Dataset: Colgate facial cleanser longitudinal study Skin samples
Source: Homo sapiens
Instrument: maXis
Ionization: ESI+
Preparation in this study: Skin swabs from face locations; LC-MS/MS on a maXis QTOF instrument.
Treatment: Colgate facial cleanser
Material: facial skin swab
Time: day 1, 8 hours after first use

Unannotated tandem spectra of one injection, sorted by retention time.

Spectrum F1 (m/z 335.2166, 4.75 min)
strong (>30%): 335.215
medium (5-30%): 333.198
weak (<5%): 333.163 319.214 305.173 295.129 280.113 279.141 274.104 265.085 211.074 199.100 167.104 156.065 149.061 141.125 127.112 119.089

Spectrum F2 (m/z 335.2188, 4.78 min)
strong (>30%): 333.206 333.171 317.223 317.195 301.087 295.135 274.219 252.157 154.120 109.058 95.088
medium (5-30%): 273.213 224.100 215.177 190.108 188.112 147.109 123.116

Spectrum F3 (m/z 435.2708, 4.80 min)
strong (>30%): 435.272 433.264 433.211 251.134
medium (5-30%): 417.165 347.216 319.180 309.141 215.152 195.153 191.112 175.037 149.126 139.078 139.053 133.097 122.103 109.106

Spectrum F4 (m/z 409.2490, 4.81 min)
strong (>30%): 409.253 407.265 407.233 391.249
medium (5-30%): 407.176 375.241 373.214 327.081 294.258 257.046 252.094 233.179 229.151 223.079 208.114 197.104 195.135 99.040

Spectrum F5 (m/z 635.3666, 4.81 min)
strong (>30%): 635.376 633.353 349.207 266.134 239.136 93.071
medium (5-30%): 618.360 599.317 337.151 335.214 334.172 281.138 263.124 251.126 234.041 233.114 179.142 84.082

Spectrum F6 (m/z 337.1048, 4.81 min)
strong (>30%): 335.203 289.182 275.192 259.161 193.125 175.126 173.131
medium (5-30%): 335.156 320.238 301.225 277.212 247.182 239.174 201.038 195.001 189.124 168.130 123.049

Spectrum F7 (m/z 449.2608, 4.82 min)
strong (>30%): 449.259 447.275
medium (5-30%): 447.234 430.294 351.252 309.175 293.208 279.215 277.132 207.141 203.108 189.161 176.026 175.072 160.083 143.111 141.090 121.041

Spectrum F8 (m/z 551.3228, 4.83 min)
strong (>30%): 551.316 549.376 549.308 549.265 548.384 548.285 499.326 235.055 181.123
medium (5-30%): 349.198 345.106 307.137 293.220 281.094 227.128 175.132 167.102 150.000

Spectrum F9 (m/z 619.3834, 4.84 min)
strong (>30%): 619.382 617.413 617.366 617.328 539.999 227.128
medium (5-30%): 605.371 600.342 563.349 431.248 393.967 337.097 321.180 309.167 293.188 265.946 213.106 171.096

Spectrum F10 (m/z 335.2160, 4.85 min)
strong (>30%): 333.180 319.045 316.374 316.276 315.267 298.290 281.266 280.282 279.086 245.064 234.220 233.087 189.172 135.115 123.040 121.113 115.082 102.054

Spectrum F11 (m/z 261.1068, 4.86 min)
strong (>30%): 221.050 215.060 120.098 109.107
medium (5-30%): 243.107

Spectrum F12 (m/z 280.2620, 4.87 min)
strong (>30%): 278.251 262.248 250.257 248.242
medium (5-30%): 262.185 261.260 261.227 261.204 261.141 252.246 206.120 196.223 196.197 189.123 181.198 178.178 175.122 95.082

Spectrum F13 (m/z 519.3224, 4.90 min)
strong (>30%): 519.329
medium (5-30%): 517.315 517.283 503.341 489.113 437.351 377.172 303.170 275.167 230.055 228.934 205.119 183.102 173.116 163.109 149.101 99.045 93.070

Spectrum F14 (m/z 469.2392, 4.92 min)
strong (>30%): 469.244
medium (5-30%): 378.266 315.115 311.179 281.173 273.134 269.141 268.179 267.162 251.172 225.098 211.073 189.115 161.094 152.115 139.121 137.070 95.089

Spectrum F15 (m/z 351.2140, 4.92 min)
strong (>30%): 351.209 349.227
medium (5-30%): 349.273 331.261 327.167 314.219 271.222 265.193 239.065 209.051 171.139 166.116 152.084 147.113 121.105 111.041 107.088 99.047

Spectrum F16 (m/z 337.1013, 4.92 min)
strong (>30%): 337.098 335.211
medium (5-30%): 335.164 321.173 319.191 279.135 256.207 214.085 209.124 175.124 172.133 162.094 161.120 160.109 143.081 139.054 111.083 89.060

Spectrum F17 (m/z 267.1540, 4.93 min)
strong (>30%): 249.150 237.086 209.102 189.085 143.110 123.042 109.067 97.968 97.101
medium (5-30%): 251.198 249.123 119.083 107.044

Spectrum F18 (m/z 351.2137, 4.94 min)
strong (>30%): 351.209
medium (5-30%): 349.254 349.187 348.980 292.231 276.207 274.989 252.097 229.148 225.116 199.011 182.115 173.130 163.120 159.115 135.112 111.084 97.065

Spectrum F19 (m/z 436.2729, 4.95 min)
strong (>30%): 436.275 434.263 433.256 417.294 417.253 381.286 347.229 321.224 319.193 319.153 297.218 293.145 273.199 262.112 216.176 172.169 135.114 101.059

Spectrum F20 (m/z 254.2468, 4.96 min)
strong (>30%): 254.245 227.129
medium (5-30%): 237.221 228.127 225.183 219.216 210.119 207.097 181.111 163.110 153.132 135.115 121.105
weak (<5%): 236.230 235.202 224.226

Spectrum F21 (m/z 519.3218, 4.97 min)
strong (>30%): 519.317
medium (5-30%): 517.306
weak (<5%): 501.318 499.303 445.278 403.252 384.303 375.194 349.170 291.163 277.090 261.109 240.085 195.129 185.090 176.119 171.105 111.085

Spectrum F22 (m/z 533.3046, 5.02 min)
strong (>30%): 533.299
medium (5-30%): 531.365 531.301 513.315 475.312 435.222 391.209 349.199 317.172 305.166 275.129 265.145 250.076 203.109 151.116 146.107 125.098 97.098

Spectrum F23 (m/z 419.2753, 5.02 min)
strong (>30%): 419.270
medium (5-30%): 417.257 404.286 403.221 401.271 398.111 385.214 359.214 347.223 308.156 286.180 273.103 251.121 233.086 193.158 176.127 119.106 105.071

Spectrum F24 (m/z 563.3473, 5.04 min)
strong (>30%): 563.352 561.337
medium (5-30%): 561.285 503.290 347.228 333.205 303.200 293.231 277.142 267.149 265.155 251.124 245.141 213.170 212.038 193.084 161.101 107.071

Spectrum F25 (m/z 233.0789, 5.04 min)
strong (>30%): 233.076
medium (5-30%): 215.991 99.080

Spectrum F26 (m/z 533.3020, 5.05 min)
strong (>30%): 533.303
medium (5-30%): 531.372 531.302 531.258 475.317 361.198 345.119 344.196 321.140 319.154 317.124 289.224 278.238 242.173 233.112 215.147 168.975 123.086

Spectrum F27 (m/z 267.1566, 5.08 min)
strong (>30%): 267.155
medium (5-30%): 251.232 251.194 249.146 191.176 185.038 149.090 147.118 129.051 127.078 85.066
weak (<5%): 263.108 249.171 225.123 211.111 209.151

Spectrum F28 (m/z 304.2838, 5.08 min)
strong (>30%): 304.287
medium (5-30%): 302.192 289.190 287.202 286.273 279.835 268.260 264.268 250.249 236.125 217.195 195.141 195.070 185.052 149.054 133.099 127.075 95.083

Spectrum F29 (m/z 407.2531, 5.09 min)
strong (>30%): 407.252
medium (5-30%): 405.210 390.248 389.243 367.162 121.040 99.040 91.053
weak (<5%): 404.169 345.229 273.155 261.191 249.162 235.110 230.153 229.042 165.123 165.094

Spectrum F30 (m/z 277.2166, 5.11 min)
strong (>30%): 277.219
medium (5-30%): 275.209 273.130 259.172 249.115 233.189 233.128 221.107 217.088 213.110 205.124 191.086 173.129 161.079 139.005 134.106 109.103 93.075

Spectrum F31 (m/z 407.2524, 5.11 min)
strong (>30%): 405.219 390.258 389.263 373.098 345.197 272.700 249.148 229.057 227.140 216.069 215.129 207.084 205.125 205.001 183.092 165.084 153.087 99.080

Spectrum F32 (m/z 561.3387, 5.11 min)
strong (>30%): 561.335 559.365 559.313
medium (5-30%): 558.362 558.264 526.348 505.307 488.256 416.224 388.268 351.179 251.174 245.137 233.185 221.159 221.111 161.137 109.099

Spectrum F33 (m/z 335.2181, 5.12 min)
strong (>30%): 335.218
medium (5-30%): 333.255 333.203
weak (<5%): 333.166 298.251 290.178 273.224 271.218 256.217 241.179 230.196 175.149 165.093 163.113 152.079 138.100 123.013 110.095

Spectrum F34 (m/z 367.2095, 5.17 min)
strong (>30%): 365.211 365.188 365.122 209.114
medium (5-30%): 348.195 291.211 288.223 287.157 283.153 275.172 252.090 249.141 201.117 143.110 121.098 107.074 95.047 79.988

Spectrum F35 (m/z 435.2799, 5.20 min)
strong (>30%): 435.283
medium (5-30%): 433.258 418.277 417.277 139.042 121.039 119.083
weak (<5%): 398.197 375.187 340.283 283.146 275.198 251.122 234.083 231.051 196.103 190.096 107.083

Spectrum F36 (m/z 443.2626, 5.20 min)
strong (>30%): 443.259 441.260
medium (5-30%): 427.227 427.198 381.276 317.249 315.192 301.215 293.144 253.120 242.925 235.221 234.165 211.096 118.072 105.074 104.073 95.086

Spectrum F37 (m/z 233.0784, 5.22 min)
strong (>30%): 233.080
medium (5-30%): 205.020 204.127 163.025 143.108 91.048

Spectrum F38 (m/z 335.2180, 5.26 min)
strong (>30%): 335.217
weak (<5%): 333.197 317.220 295.183 291.157 290.211 277.217 266.153 261.154 257.140 213.030 208.101 195.094 177.169 172.120 111.077 109.099 95.084

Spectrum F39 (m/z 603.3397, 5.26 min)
strong (>30%): 603.345 601.354 601.293 549.306 415.229 305.187 303.151 245.137
medium (5-30%): 587.387 585.360 585.343 583.300 567.309 397.217 373.254 297.214 282.165 268.266

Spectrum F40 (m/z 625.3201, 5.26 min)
strong (>30%): 625.326 623.360 623.046 622.030 437.215 335.216 295.236 286.273 227.128
medium (5-30%): 309.155 289.934 241.114 238.260 151.067 145.090 133.087 123.117 99.041

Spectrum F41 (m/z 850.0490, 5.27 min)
strong (>30%): 850.042 807.996
medium (5-30%): 848.499 809.003 715.490 675.956 657.460 539.295 483.234 355.218 331.302 289.098 268.259 265.008 263.170 207.104 203.078 167.118

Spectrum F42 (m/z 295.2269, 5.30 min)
strong (>30%): 279.222 278.216 277.211 189.106
medium (5-30%): 293.244 261.150 259.198 250.114 241.189 216.176 209.158 193.121 159.106 152.103 148.129 139.109 103.057 81.068

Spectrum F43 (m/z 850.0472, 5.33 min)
strong (>30%): 850.044 808.004
medium (5-30%): 810.002 808.994 675.978 563.977 359.942 299.926
weak (<5%): 655.962 583.991 560.330 543.972 324.921 275.164 199.132 184.070 163.073 75.041

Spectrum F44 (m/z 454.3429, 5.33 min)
strong (>30%): 454.340
medium (5-30%): 408.341 248.141 240.192 233.176 229.165 227.136 209.148 183.090 179.102 178.160 177.092 166.060 161.131 159.101 156.077 151.107 105.071

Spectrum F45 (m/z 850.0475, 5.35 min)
strong (>30%): 850.049 808.005
medium (5-30%): 847.479 809.005 675.976 584.993 455.230
weak (<5%): 809.999 706.433 656.974 563.975 510.245 451.952 431.949 327.991 300.936 255.172 248.908

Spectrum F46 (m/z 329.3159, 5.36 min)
strong (>30%): 329.312 268.263
medium (5-30%): 327.223 313.193 309.209 293.257 277.205 269.268 255.240 237.216 217.193 189.114 180.107 91.057
weak (<5%): 219.204 184.128 155.101 92.064

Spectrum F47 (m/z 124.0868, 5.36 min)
strong (>30%): 124.086
medium (5-30%): 123.115

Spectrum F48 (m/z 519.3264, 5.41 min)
strong (>30%): 519.329
medium (5-30%): 517.315 503.308 499.305 461.327 420.245 403.240 403.195 394.237 377.227 343.237 271.227 215.140 212.150 207.175 184.072 179.142 150.066

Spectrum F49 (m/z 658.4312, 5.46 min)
strong (>30%): 344.313
medium (5-30%): 345.318 326.305 308.292
weak (<5%): 346.322 339.112 338.108 327.302 309.298 291.272 278.289

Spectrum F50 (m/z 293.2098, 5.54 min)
strong (>30%): 293.206
medium (5-30%): 277.236 276.194 275.194 274.183 231.208 229.148 213.138 194.111 193.078 189.174 183.101 179.142 149.061 137.057 117.072 99.079 91.054

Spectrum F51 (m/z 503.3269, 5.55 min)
strong (>30%): 501.315
medium (5-30%): 483.306 469.338 443.037 410.146 401.254 335.211 283.287 283.173 261.182 233.078 209.121 189.152 175.110 173.096 139.038 132.105 119.088

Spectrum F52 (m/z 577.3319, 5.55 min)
strong (>30%): 575.371 575.319 361.191 335.185 320.230 319.213 227.124 131.038
medium (5-30%): 443.292 371.251 337.100 305.230 289.151 264.102 261.113 257.171 228.159 96.086

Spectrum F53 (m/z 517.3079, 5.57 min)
strong (>30%): 184.074
medium (5-30%): 517.309 275.126 107.088
weak (<5%): 515.381 515.339 515.304 514.354 388.261 388.215 361.205 309.172 293.208 183.103 173.097 163.116 104.107 98.989

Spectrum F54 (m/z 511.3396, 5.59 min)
strong (>30%): 511.345 509.343
medium (5-30%): 497.378 467.277 458.375 379.229 369.276 304.195 267.133 233.128 230.162 206.999 184.176 139.112 133.089 129.054 107.085 97.106

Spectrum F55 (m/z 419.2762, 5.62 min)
strong (>30%): 417.351 403.276 402.303 401.273 371.146 335.269 319.227 295.176 283.167 277.199 271.207 261.183 218.129 187.036 184.081 149.098 131.088 105.075

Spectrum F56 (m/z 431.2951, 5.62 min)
strong (>30%): 431.290 429.259 307.245 298.293 177.169
medium (5-30%): 415.277 320.237 305.189 305.158 259.133 226.131 207.099 200.158 173.130 171.004 141.090 101.020 97.066

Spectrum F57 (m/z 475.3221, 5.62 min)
strong (>30%): 475.320
medium (5-30%): 473.291 415.982 373.236 364.202 324.219 318.164 287.156 278.136 268.131 261.150 254.132 170.111 165.090 163.094 155.090 107.052 95.083

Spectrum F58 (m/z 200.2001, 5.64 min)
strong (>30%): 200.197
medium (5-30%): 183.152 165.128 163.149 159.109 153.127 121.100 97.097 83.085

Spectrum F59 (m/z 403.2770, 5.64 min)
strong (>30%): 403.280
medium (5-30%): 401.264 386.270 372.226 343.334 231.146 143.096
weak (<5%): 401.307 387.239 385.273 385.201 306.281 283.176 283.094 171.144 169.119 151.146 95.082

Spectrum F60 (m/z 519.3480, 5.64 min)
strong (>30%): 517.303 251.124 184.073
medium (5-30%): 517.348 503.323 501.331 480.491 389.234 351.220 333.169 315.211 263.119 233.083 213.147 210.111 203.119 104.106 97.103

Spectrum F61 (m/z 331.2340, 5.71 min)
strong (>30%): 272.206 271.203
medium (5-30%): 331.236 329.275 329.247 255.233 253.210 251.207 237.223 217.082 175.145 151.073 149.059 136.121 104.054 103.038 100.078 99.082

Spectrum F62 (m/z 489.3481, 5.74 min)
strong (>30%): 489.341 487.321
medium (5-30%): 487.260 473.342 469.341 426.144 326.189 314.225 313.216 276.191 261.184 259.174 237.110 223.135 192.081 185.121 143.106 123.080

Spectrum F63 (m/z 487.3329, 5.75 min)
strong (>30%): 485.333 437.209 423.303 338.185 313.234 313.214 309.077 271.125 266.147 255.141 211.140 174.107 160.010 149.097 125.098 111.119 107.090 97.064

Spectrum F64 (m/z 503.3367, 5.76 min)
strong (>30%): 503.330 501.318
medium (5-30%): 469.336 467.313 388.283 337.106 321.180 316.243 255.210 247.182 215.133 203.105 191.138 183.101 179.144 164.118 159.124 109.103

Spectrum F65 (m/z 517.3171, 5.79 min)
strong (>30%): 517.317 515.368 515.301
medium (5-30%): 498.418 497.341 429.333 385.236 373.205 329.264 313.213 301.126 296.151 289.141 287.129 221.087 183.139 177.118 131.038

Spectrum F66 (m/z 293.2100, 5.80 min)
strong (>30%): 293.212 275.196
medium (5-30%): 291.186 271.104 235.093 233.072 231.218 211.130 204.143 203.174 194.125 177.129 175.146 149.094 133.098 125.097 119.085 91.051

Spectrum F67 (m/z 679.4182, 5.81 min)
strong (>30%): 679.415
medium (5-30%): 677.383 492.307 491.307 365.230 337.108 253.147 184.073 171.115 133.085
weak (<5%): 466.296 435.279 357.260 333.197 331.226 301.195 270.167 251.166

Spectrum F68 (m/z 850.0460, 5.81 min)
strong (>30%): 850.053 807.994
medium (5-30%): 848.516 848.471 847.507 809.000 696.988 695.991 675.965 573.364 563.979 543.950 517.329 434.223 367.244 303.195 297.302 249.153

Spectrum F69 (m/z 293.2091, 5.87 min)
strong (>30%): 293.207
medium (5-30%): 291.191 291.158 277.214 277.182 275.258 275.202 271.093 253.171 221.195 179.071 167.100 163.104 133.100 127.079 121.103 97.066 93.067

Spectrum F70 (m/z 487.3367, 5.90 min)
strong (>30%): 487.333 485.329 313.272 93.069
medium (5-30%): 472.266 470.330 410.303 315.158 270.225 257.245 218.131 213.137 207.170 203.182 161.095 133.102 127.074 125.062

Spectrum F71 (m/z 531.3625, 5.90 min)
strong (>30%): 531.360 529.341 415.280 245.143
medium (5-30%): 528.408 495.247 475.383 473.324 416.279 365.677 281.250 277.086 246.143 233.133 189.127 169.122 133.084 125.058

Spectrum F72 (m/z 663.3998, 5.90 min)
strong (>30%): 661.475 661.410 661.362 660.443 643.375 589.346 471.272 367.247 365.233 365.145 351.200 337.101 309.253 298.242 223.135 222.116 184.077 159.109

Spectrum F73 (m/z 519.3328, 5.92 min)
strong (>30%): 184.073
medium (5-30%): 517.349 517.319 502.313 191.103
weak (<5%): 500.344 498.330 307.153 303.074 276.151 245.102 159.116 145.098 137.097 133.087 111.055 107.083 86.062

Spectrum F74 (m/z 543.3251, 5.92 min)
strong (>30%): 543.320 541.317 525.315 508.007 487.306 443.279 387.240 255.230 245.147 211.132 189.090 188.116 171.113 142.099 133.104 125.097 124.086 105.072
